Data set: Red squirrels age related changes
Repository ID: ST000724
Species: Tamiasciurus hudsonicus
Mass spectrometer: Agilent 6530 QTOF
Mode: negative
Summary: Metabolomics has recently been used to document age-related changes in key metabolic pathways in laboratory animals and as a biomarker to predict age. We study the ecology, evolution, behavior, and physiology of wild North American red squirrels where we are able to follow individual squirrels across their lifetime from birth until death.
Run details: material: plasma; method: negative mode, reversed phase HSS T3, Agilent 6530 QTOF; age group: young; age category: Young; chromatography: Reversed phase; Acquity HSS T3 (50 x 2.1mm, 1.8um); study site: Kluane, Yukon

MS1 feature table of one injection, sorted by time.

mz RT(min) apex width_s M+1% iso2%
127.040 0.71 2.7e3 5 - -
386.717 0.71 2.5e3 3 - -
444.675 0.71 1.8e3 6 - -
203.993 0.71 1.7e3 5 - -
502.633 0.71 1.6e3 5 - -
446.670 0.71 1.3e3 6 - -
388.712 0.71 1.3e3 5 - -
74.026 0.71 1.3e3 4 - -
78.919 0.71 1.2e3 5 - -
284.912 0.71 6.0e3 3 - -
116.070 0.71 6.0e3 7 - -
340.873 0.71 5.5e3 3 - -
342.871 0.71 5.1e3 4 - -
267.071 0.71 4.3e3 4 - -
146.964 0.71 4.0e3 2 - -
400.830 0.71 3.7e3 3 - -
204.922 0.71 2.6e3 2 - -
57.036 0.71 2.5e3 3 - -
398.832 0.71 2.5e3 3 - -
384.718 0.71 2.5e3 5 - -
402.829 0.71 2.3e3 3 - -
330.755 0.71 1.9e3 5 - -
142.994 0.71 1.7e3 6 - -
516.747 0.71 1.2e3 3 - -
382.722 0.71 1.2e3 3 - -
158.046 0.72 6.8e3 4 - -
115.999 0.72 6.5e3 3 - -
202.926 0.72 3.7e3 4 - -
356.985 0.72 3.1e3 2 - -
458.787 0.72 2.4e3 3 - -
338.108 0.72 2.1e3 3 - -
262.882 0.72 2.0e3 3 - -
260.884 0.72 1.9e3 3 - -
414.941 0.72 1.8e3 2 - -
442.678 0.72 1.7e3 5 - -
320.842 0.72 1.7e3 3 - -
472.899 0.72 1.3e3 2 - -
402.115 0.72 1.3e3 3 - -
260.924 0.72 1.2e3 2 - -
286.941 0.73 3.4e3 6 - -
